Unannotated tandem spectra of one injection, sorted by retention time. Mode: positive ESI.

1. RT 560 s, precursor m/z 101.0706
strong (>30%): 101.071
weak (<5%): 82.926

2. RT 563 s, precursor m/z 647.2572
strong (>30%): 142.937 164.920 232.908
medium (5-30%): 117.091 149.129 164.946 171.143 214.159 276.037 311.215 323.286 429.259 644.709 647.256

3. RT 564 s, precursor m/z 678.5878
strong (>30%): 142.936 255.232 678.588
medium (5-30%): 195.105 205.112 241.219 249.862 255.119 256.239 264.844 281.244 308.256 511.281 664.448

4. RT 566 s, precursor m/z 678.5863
strong (>30%): 142.940 255.232 678.587
medium (5-30%): 256.237 264.848 269.243 283.275 342.765 495.264 510.685 512.283 513.282 529.289 663.455

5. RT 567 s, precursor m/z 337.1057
strong (>30%): 130.068 184.888 255.128 337.103
medium (5-30%): 184.961 229.057 260.257 319.292
weak (<5%): 171.156 199.188 293.717

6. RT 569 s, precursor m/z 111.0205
strong (>30%): 97.119

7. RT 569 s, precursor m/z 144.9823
strong (>30%): 103.956 121.967 144.981
medium (5-30%): 122.969 123.959 131.965

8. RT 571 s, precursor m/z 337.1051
strong (>30%): 89.120 135.009 135.115 151.091 251.055 269.164 337.106
medium (5-30%): 164.912 190.902 191.961 203.859 225.055 267.093 321.145

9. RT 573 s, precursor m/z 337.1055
strong (>30%): 167.921 179.098 190.904 268.851 292.254 319.250 335.215 337.105
medium (5-30%): 116.074 224.066 224.912

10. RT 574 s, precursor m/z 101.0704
strong (>30%): 101.071

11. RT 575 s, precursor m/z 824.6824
strong (>30%): 133.085 255.232 269.246 270.254 824.680
medium (5-30%): 169.193 182.928 203.816 256.236 262.194 342.773 348.783 430.293 475.322

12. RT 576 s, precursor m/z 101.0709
strong (>30%): 79.997 101.070

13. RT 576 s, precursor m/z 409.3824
strong (>30%): 133.104 135.004 137.133 172.120 176.152 191.176 243.230 243.943 259.242 328.302 332.824 365.120 366.337 409.378

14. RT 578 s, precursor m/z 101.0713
strong (>30%): 101.070
medium (5-30%): 101.131

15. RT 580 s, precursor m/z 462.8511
strong (>30%): 90.980 107.968 132.984 158.970 171.119 177.023 226.949 226.969 261.065 292.831 294.978 296.924 320.864 328.973

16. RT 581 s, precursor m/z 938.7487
strong (>30%): 221.141 281.249 938.745
medium (5-30%): 177.116 177.166 267.240 352.819 413.059 485.360 685.409 813.676 861.382 934.683 935.650

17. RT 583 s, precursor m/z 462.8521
strong (>30%): 226.953
medium (5-30%): 90.979 154.175 175.949 184.923 200.954 219.062 246.038 294.938 342.162 353.421 387.113 388.127 403.164

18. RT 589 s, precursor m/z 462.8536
strong (>30%): 90.976 158.915 183.208 205.107 226.953 243.946 256.959 318.188
medium (5-30%): 158.966 184.890 215.073 294.946 343.145 447.408

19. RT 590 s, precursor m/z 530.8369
strong (>30%): 90.977 158.962 190.926 226.953 239.204 256.932 259.027 273.877 296.867 347.989 362.932 409.877 505.666
medium (5-30%): 233.079

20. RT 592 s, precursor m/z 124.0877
strong (>30%): 124.087
medium (5-30%): 123.090 123.963 124.039

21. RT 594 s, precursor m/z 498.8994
strong (>30%): 158.962 226.952 362.924
medium (5-30%): 161.075 184.896 294.941 294.992 364.881 370.898 430.920 451.357 453.903 480.398 497.357

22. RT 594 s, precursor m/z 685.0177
strong (>30%): 115.112 158.968 173.154 174.157 177.108 216.921 223.159 226.949 241.203 242.926 285.808
medium (5-30%): 177.132 352.924 443.858

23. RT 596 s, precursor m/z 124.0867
strong (>30%): 124.088
medium (5-30%): 123.091 123.968 124.036 124.061
weak (<5%): 122.965 123.057

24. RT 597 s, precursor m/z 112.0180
strong (>30%): 97.008 98.005 98.027 106.023 109.019 110.015

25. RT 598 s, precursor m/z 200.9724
strong (>30%): 98.976 102.965 114.952 114.982 119.958 132.960 141.936 153.959 155.976 156.979 159.946 161.975 177.954 200.973

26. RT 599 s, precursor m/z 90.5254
strong (>30%): 79.018 87.002 88.023
weak (<5%): 80.088 83.034 88.087

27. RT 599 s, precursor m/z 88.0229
strong (>30%): 79.018 80.015 86.007 88.024

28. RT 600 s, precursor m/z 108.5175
strong (>30%): 87.003 90.946 96.010
medium (5-30%): 83.076 86.007 88.023 94.885 95.013 97.009 97.031 98.013 99.013 105.013 107.014

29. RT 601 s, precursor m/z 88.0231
strong (>30%): 77.999 86.008 88.022

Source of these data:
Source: Homo sapiens
Acquired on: maXis
Clinical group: healthy
Material: skin swab, Face
Method: C18 positive ESI, maXis Q-TOF
Treatment: personal products resumed
Time: week 9
Dataset: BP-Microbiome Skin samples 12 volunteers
